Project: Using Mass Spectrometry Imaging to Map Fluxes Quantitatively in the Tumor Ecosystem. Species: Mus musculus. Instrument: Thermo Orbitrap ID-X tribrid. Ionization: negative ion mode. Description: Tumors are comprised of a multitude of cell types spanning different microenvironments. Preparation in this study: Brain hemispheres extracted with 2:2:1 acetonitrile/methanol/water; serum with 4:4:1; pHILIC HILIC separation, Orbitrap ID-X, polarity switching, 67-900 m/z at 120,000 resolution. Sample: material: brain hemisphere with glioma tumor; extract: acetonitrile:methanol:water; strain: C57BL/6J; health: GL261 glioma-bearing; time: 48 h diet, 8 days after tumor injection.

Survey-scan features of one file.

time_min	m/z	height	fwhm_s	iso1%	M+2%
11.88	117.019	2.6e3	55	-	-
11.88	726.796	2.3e3	22	-	-
11.91	105.936	6.6e3	14	-	-
11.91	158.950	4.8e3	14	-	-
11.95	88.040	6.4e3	14	-	-
11.95	173.495	5.3e3	41	-	-
11.95	172.958	4.7e3	18	-	-
11.95	148.040	3.4e3	20	-	-
11.95	131.035	1.9e3	59	-	-
11.98	175.960	7.2e3	29	-	-
11.98	134.047	5.3e3	43	-	-
11.98	98.025	5.1e3	10	-	-
11.98	88.988	2.4e3	8	-	-
11.98	77.970	1.6e3	8	-	-
12.01	724.830	3.8e3	47	-	-
12.01	746.813	2.1e3	59	-	-
12.01	666.856	1.9e3	16	-	-
12.05	388.868	2.7e3	159	-	-
12.05	584.937	2.1e3	88	-	-
12.05	124.040	2.0e3	12	-	-
12.08	133.014	7.7e3	8	-	-
12.08	102.056	3.5e3	33	-	-
12.08	74.025	3.1e3	16	-	-
12.08	90.028	3.0e3	41	-	-
12.08	179.056	2.5e3	55	-	-
12.08	632.779	1.9e3	22	-	-
12.08	192.023	1.8e3	35	-	-
12.08	171.139	1.6e3	41	-	-
12.08	105.044	1.5e3	77	-	-
12.11	176.961	8.4e3	39	-	-
12.11	96.977	6.2e3	43	-	-
12.11	91.040	4.5e3	22	-	-
12.11	274.916	4.1e3	122	-	-
12.11	172.958	3.2e3	8	-	-
12.11	154.947	2.5e3	8	-	-
12.11	94.001	2.1e3	49	-	-
12.11	82.030	2.1e3	118	-	-
12.11	127.897	1.9e3	37	-	-
12.11	129.019	1.5e3	10	-	-
12.11	590.823	1.4e3	39	-	-
12.14	76.969	9.3e3	16	-	-
12.14	105.936	8.5e3	61	-	-
12.14	93.019	5.8e3	45	-	-
12.14	116.072	2.4e3	43	-	-
12.14	116.035	1.9e3	24	-	-
12.18	99.926	2.1e4	8	-	-
12.18	116.927	1.3e4	8	-	-
12.18	195.906	6.9e3	8	-	-
12.18	74.025	2.5e3	8	-	-
12.18	403.832	2.4e3	8	-	-
12.18	94.030	1.6e3	22	-	-
12.21	95.980	9.1e3	92	-	-
12.21	133.014	8.1e3	26	-	-
12.21	80.965	3.5e3	49	-	-
12.21	166.957	2.5e3	59	-	-
12.21	96.009	2.1e3	51	-	-
12.21	77.970	2.0e3	76	-	-
12.21	113.024	1.4e3	55	-	-
12.24	174.953	1.8e4	8	-	-
12.24	350.914	9.2e3	49	-	-
12.24	414.859	8.6e3	206	-	-
12.24	234.920	7.4e3	51	-	-
12.24	91.040	3.7e3	8	-	-
12.24	96.970	3.4e3	31	-	-
12.24	594.794	3.3e3	136	-	-
12.24	760.901	2.8e3	77	-	-
12.24	162.982	2.7e3	53	-	-
12.24	235.954	2.4e3	33	-	-
12.28	142.051	2.2e3	113	-	-
12.28	102.020	1.9e3	145	-	-
12.28	101.061	1.8e3	88	-	-
12.31	83.025	5.7e3	24	-	-
12.31	85.030	4.2e3	59	-	-
12.31	148.040	3.4e3	33	-	-
12.34	212.913	5.9e3	223	-	-
12.34	134.047	5.2e3	14	-	-
12.34	158.950	4.9e3	12	-	-
12.34	75.962	4.4e3	39	-	-
12.34	74.025	2.6e3	10	-	-
12.34	93.009	2.1e3	8	-	-
12.37	123.902	1.1e4	94	-	-
12.37	94.990	7.0e3	59	-	-
12.37	105.044	1.6e3	138	-	-
12.37	610.797	1.5e3	26	-	-
12.41	114.936	1.8e3	35	-	-
12.41	768.794	1.5e3	30	-	-
12.44	125.900	5.7e3	108	-	-
12.44	101.023	2.8e3	37	-	-
12.47	128.035	1.3e4	110	-	-
12.47	87.009	6.3e3	59	-	-
12.47	91.040	4.9e3	29	-	-
12.47	121.029	3.4e3	84	-	-
12.47	124.040	3.0e3	30	-	-
12.47	75.009	2.7e3	8	-	-
12.47	87.004	2.7e3	18	-	-
12.47	93.009	2.4e3	23	-	-
12.51	99.926	4.7e3	8	-	-
12.51	94.993	3.9e3	22	-	-
12.51	96.009	2.2e3	49	-	-
12.51	87.045	1.8e3	100	-	-
12.51	100.040	1.6e3	59	-	-
12.51	93.035	1.6e3	22	-	-
12.54	98.025	5.2e3	37	-	-
12.54	116.035	2.0e3	39	-	-
12.60	570.848	8.5e3	122	-	-
12.60	436.841	4.0e3	74	-	-
12.60	200.953	2.5e3	51	-	-
12.60	724.830	2.3e3	16	-	-
12.64	138.935	5.3e3	41	-	-
12.64	125.899	3.2e3	75	-	-
12.64	571.830	1.8e3	59	-	-
12.67	93.019	5.3e3	31	-	-
12.70	116.072	2.1e3	88	-	-
12.77	92.022	9.5e3	75	-	-
12.77	94.993	4.9e3	35	-	-
12.77	237.125	4.3e3	125	-	-
12.77	80.965	3.1e3	27	-	-
12.77	202.079	2.0e3	131	-	-
12.77	125.024	1.5e3	45	-	-
12.77	239.140	1.5e3	49	-	-
12.80	100.986	1.0e4	63	-	-
12.80	293.176	9.0e3	178	20	-
12.80	374.879	7.6e3	74	-	-
12.80	173.496	7.3e3	10	-	-
12.80	350.914	6.0e3	12	-	-
12.80	158.950	5.3e3	27	-	-
12.80	96.977	5.2e3	21	-	-
12.80	230.914	4.9e3	229	-	-
12.80	312.913	2.6e3	35	-	-
12.80	124.040	2.6e3	42	-	-
12.80	115.040	2.3e3	111	-	-
12.80	410.850	1.9e3	102	-	-
12.80	157.087	1.5e3	78	-	-
12.83	95.980	8.0e3	14	-	-
12.83	96.970	3.2e3	27	-	-
12.83	131.998	2.0e3	23	-	-
12.83	94.998	1.4e3	113	-	-
12.86	216.925	2.0e4	80	-	-
12.86	234.936	1.5e4	74	-	-
12.86	126.905	1.1e4	31	-	-
12.86	157.949	5.0e3	25	-	-
12.86	135.045	2.6e3	67	-	-
12.86	179.056	2.5e3	25	-	-
12.86	171.103	2.2e3	33	-	-
12.86	143.108	2.0e3	46	-	-
12.86	410.858	2.0e3	45	-	-
12.86	724.833	1.8e3	14	-	-
12.86	110.025	1.6e3	141	-	-
12.86	236.928	1.4e3	29	-	-
12.89	173.495	7.3e3	13	-	-
12.89	144.975	6.8e3	49	-	-
12.89	317.860	2.1e3	41	-	-
12.89	559.856	2.0e3	35	-	-
12.89	255.229	1.6e3	21	-	-
12.89	352.893	1.5e3	23	-	-
12.93	191.020	6.5e3	8	-	-
12.93	494.844	2.8e3	17	-	-
12.93	396.861	2.5e3	15	-	-
12.96	394.884	1.9e4	19	-	-
12.96	166.957	7.3e3	12	-	-
12.96	592.831	4.8e3	12	-	-
12.96	278.887	3.7e3	19	-	-
12.96	614.812	3.0e3	8	-	-
12.96	117.019	2.2e3	62	-	-
12.99	416.867	1.5e4	12	-	-
12.99	188.939	1.0e4	8	-	-
12.99	438.849	7.0e3	10	-	-
12.99	134.047	5.4e3	47	-	-
12.99	130.087	3.5e3	58	-	-
12.99	636.794	2.9e3	8	-	-
12.99	516.826	2.2e3	8	-	-
13.02	112.052	1.3e4	23	-	-
13.02	104.043	9.6e3	35	-	-
13.02	184.968	6.1e3	10	-	-
13.02	117.929	5.8e3	21	-	-
13.02	87.009	5.5e3	10	-	-
13.02	172.958	5.0e3	16	-	-
13.02	96.977	5.0e3	18	-	-
13.02	460.831	4.2e3	10	-	-
13.02	114.934	2.8e3	14	-	-
13.02	318.880	2.0e3	8	-	-
13.06	430.849	1.3e4	23	-	-
13.06	95.980	8.0e3	17	-	-
13.06	88.040	7.7e3	23	-	-
13.06	84.991	6.8e3	10	-	-
13.06	83.025	5.5e3	37	-	-
13.06	98.024	5.5e3	10	-	-
13.06	399.849	5.4e3	8	-	-
13.06	346.867	5.2e3	8	-	-
13.06	99.006	4.9e3	8	-	-
13.06	335.876	4.2e3	6	-	-
13.06	75.962	2.8e3	16	-	-
13.06	113.024	1.7e3	68	-	-
13.06	91.030	1.5e3	12	-	-
13.09	164.978	9.4e3	8	-	-
13.09	536.814	5.7e3	17	-	-
13.09	470.841	5.7e3	19	-	-
13.09	140.978	5.6e3	10	-	-
13.09	150.962	5.5e3	8	-	-
13.09	452.832	4.7e3	8	-	-
13.09	419.845	3.8e3	10	-	-
13.09	182.988	3.2e3	14	-	-
13.09	287.900	2.7e3	21	-	-
13.09	80.965	2.4e3	35	-	-
13.09	362.876	1.7e3	12	-	-
13.09	505.814	1.4e3	12	-	-
13.12	122.966	1.6e4	8	-	-
13.12	196.936	1.6e4	21	10	10
13.12	89.024	1.5e4	10	-	-
13.12	373.867	9.9e3	19	-	-
13.12	426.849	8.3e3	17	-	-
13.12	393.864	8.1e3	21	-	-
13.12	479.832	7.1e3	17	-	-
13.12	93.000	6.1e3	50	-	-
13.12	340.881	5.9e3	23	-	-
13.12	190.955	5.3e3	8	-	-
13.12	446.846	4.6e3	17	-	-
13.12	154.947	3.4e3	29	-	-
13.12	468.841	3.0e3	17	-	-
13.12	558.794	2.2e3	25	-	-
13.12	552.811	1.8e3	11	-	-
13.15	99.926	6.9e3	11	-	-
13.15	521.822	3.6e3	21	-	-
13.15	334.885	2.7e3	13	-	-
13.15	585.795	2.3e3	17	-	-
13.15	408.884	1.7e3	15	-	-
13.19	105.936	7.4e3	17	-	-
13.19	642.773	1.7e3	19	-	-
13.19	187.022	1.4e3	15	-	-
13.22	218.921	1.6e4	21	-	-
13.22	236.931	1.3e4	35	-	-
13.22	163.994	1.2e4	9	-	-
13.22	228.927	1.2e4	13	-	-
13.22	128.980	5.2e3	19	-	-
13.22	278.942	5.0e3	31	-	-
13.22	99.043	4.0e3	19	-	-
13.22	470.843	3.7e3	15	-	-
13.22	368.384	2.8e3	15	54	-
13.22	74.991	2.6e3	45	-	-
13.22	401.369	2.5e3	17	-	-
13.22	579.807	2.2e3	17	-	-
13.22	204.913	2.1e3	8	-	-
13.22	286.908	1.9e3	25	-	-
13.22	101.981	1.6e3	15	-	-
13.22	130.051	1.6e3	92	-	-
13.22	700.764	1.6e3	11	-	-
13.22	300.923	1.4e3	17	-	-
13.25	190.955	2.5e4	13	-	-
13.25	202.953	2.4e4	13	-	-
13.25	140.978	2.1e4	15	-	-
13.25	612.796	1.8e4	13	8	-
13.25	270.943	1.7e4	13	6	-
13.25	256.927	1.5e4	13	-	-
13.25	324.885	1.3e4	27	-	-
13.25	182.989	1.2e4	15	-	-
13.25	298.906	1.2e4	29	-	-
13.25	269.959	1.2e4	11	-	-
13.25	138.999	1.0e4	15	-	-
13.25	203.987	9.9e3	13	-	-
13.25	296.919	9.6e3	11	-	-
13.25	98.022	9.0e3	9	-	-
13.25	376.907	8.8e3	9	-	-
13.25	280.921	8.3e3	31	-	-
13.25	546.824	7.4e3	13	-	-
13.25	142.996	7.0e3	11	-	-
13.25	824.718	6.7e3	15	-	-
13.25	168.973	6.1e3	17	-	-
13.25	206.950	5.6e3	13	-	-
13.25	250.940	5.3e3	11	-	-
13.25	320.886	5.2e3	27	-	-
13.25	264.926	5.1e3	19	-	-
13.25	314.900	5.0e3	17	-	-
13.25	181.009	5.0e3	17	-	-
13.25	87.009	4.9e3	21	-	-
13.25	134.047	4.7e3	7	-	-
13.25	244.963	4.7e3	13	-	-
13.25	484.849	4.6e3	17	-	-
13.25	302.903	4.5e3	25	-	-
13.25	402.884	4.3e3	13	-	-
13.25	348.387	4.0e3	15	65	-
13.25	356.904	3.9e3	17	-	-
13.25	101.989	3.7e3	19	-	-
13.25	102.990	3.6e3	19	-	-
13.25	75.962	3.5e3	9	-	-
13.25	453.850	3.4e3	13	-	-
13.25	559.812	3.1e3	13	-	-
13.25	182.005	2.9e3	17	-	-
13.25	143.032	2.8e3	19	-	-
13.25	654.788	2.8e3	15	-	-
13.25	256.960	2.7e3	29	-	-
13.25	482.870	2.6e3	8	-	-
13.25	665.782	2.6e3	9	-	-
13.25	242.944	2.1e3	35	-	-
13.25	278.900	2.0e3	31	-	-
13.25	355.901	2.0e3	19	-	-
13.25	280.895	2.0e3	19	-	-
13.25	683.442	2.0e3	11	-	-
13.25	632.792	1.8e3	13	-	-
13.25	468.856	1.8e3	13	-	-
13.25	131.035	1.7e3	77	-	-
13.25	96.985	1.6e3	21	-	-
13.25	222.915	1.6e3	15	-	-
13.25	295.405	1.6e3	15	-	-
13.25	388.887	1.5e3	9	-	-
13.28	334.890	1.9e4	9	-	-
13.28	294.898	1.8e4	13	-	-
13.28	506.833	1.6e4	11	7	-
13.28	268.920	1.4e4	13	-	-
13.28	310.935	1.3e4	13	-	-
13.28	364.877	1.1e4	23	-	-
13.28	718.763	6.2e3	15	-	-
13.28	171.960	5.4e3	15	-	-
13.28	362.891	5.0e3	15	-	-
13.28	416.900	4.9e3	13	-	-
13.28	309.951	4.3e3	11	-	-
13.28	230.948	3.9e3	13	-	-
13.28	536.816	3.7e3	13	-	-
13.28	100.002	3.7e3	17	-	-
13.28	124.983	3.4e3	15	-	-
13.28	228.958	3.1e3	15	-	-
13.28	258.909	2.9e3	31	-	-
13.28	579.812	2.4e3	11	-	-
13.28	154.947	2.2e3	17	-	-
13.28	204.967	2.1e3	17	-	-
13.28	127.001	1.9e3	19	-	-
13.28	652.787	1.7e3	15	-	-
13.28	664.760	1.5e3	17	-	-
13.31	824.730	6.1e3	17	-	-
13.31	718.755	5.0e3	11	-	-
13.31	96.987	4.7e3	11	-	-
13.31	184.965	3.8e3	9	-	-
13.31	642.780	2.6e3	11	-	-
13.31	277.925	2.4e3	11	-	-
13.31	243.979	2.2e3	11	-	-
13.31	685.779	2.2e3	13	-	-
13.31	178.928	2.1e3	35	-	-
13.31	138.015	2.0e3	17	-	-
13.31	613.297	1.4e3	11	99	-
13.34	123.902	7.4e3	17	-	-
13.34	182.931	6.3e3	9	-	-
13.34	160.948	4.8e3	15	-	-
13.37	204.913	1.3e4	10	-	-
13.37	112.051	1.1e4	8	-	-
13.37	180.951	1.6e3	10	-	-
13.41	138.941	1.3e4	6	-	-
13.41	105.936	7.8e3	10	-	-
13.41	355.873	7.5e3	8	-	-
13.41	408.855	5.6e3	10	-	-
13.41	134.047	5.6e3	10	-	-
13.41	256.918	5.2e3	42	-	-
13.41	88.040	5.1e3	11	-	-
13.41	83.025	4.6e3	10	-	-
13.41	98.025	4.5e3	10	-	-
13.41	522.807	2.8e3	8	-	-
13.41	146.966	2.4e3	11	-	-
13.41	401.850	2.3e3	8	-	-
13.41	487.819	1.8e3	6	-	-
13.44	310.878	2.2e4	8	-	-
13.44	212.912	1.5e4	8	-	-
13.44	350.870	1.4e4	10	-	-
13.44	416.842	1.3e4	10	-	-
13.44	178.934	9.7e3	8	-	-
13.44	94.993	5.9e3	27	-	-
13.44	288.896	5.2e3	8	-	-
13.44	96.977	4.9e3	25	-	-
13.44	125.900	4.8e3	39	-	-
13.44	162.947	4.8e3	8	-	-
13.44	118.957	4.8e3	8	-	-
13.44	166.936	4.7e3	6	-	-
13.44	456.835	4.4e3	8	-	-
13.44	206.911	3.3e3	8	-	-
13.44	284.898	3.2e3	10	-	-
13.44	246.904	2.0e3	13	-	-
13.47	326.851	1.6e4	8	-	-
13.47	366.844	1.0e4	8	-	-
13.47	432.816	9.6e3	8	-	-
13.47	274.887	8.6e3	10	-	-
13.47	244.932	4.3e3	12	-	-
13.47	340.859	4.0e3	8	-	-
13.47	75.962	3.8e3	10	-	-
13.47	380.852	3.1e3	8	-	-
13.47	266.914	2.8e3	8	-	-
13.47	198.903	2.1e3	24	-	-
13.47	140.940	2.0e3	16	-	-
13.47	127.897	2.0e3	26	-	-
13.50	260.880	1.9e4	8	-	-
13.50	114.980	1.3e4	6	-	-
13.50	112.052	1.2e4	20	-	-
13.50	128.035	1.1e4	29	-	-
13.50	342.825	1.0e4	12	-	-
13.50	180.952	8.1e3	12	-	-
13.50	98.025	5.4e3	12	-	-
13.50	166.936	5.2e3	10	-	-
13.50	382.818	5.0e3	8	-	-
13.50	234.895	4.6e3	14	-	-
13.50	304.870	3.6e3	10	-	-
13.50	262.878	2.8e3	10	-	-
13.50	296.895	2.6e3	18	-	-
13.50	356.832	2.5e3	10	-	-
13.50	200.942	2.2e3	10	-	-
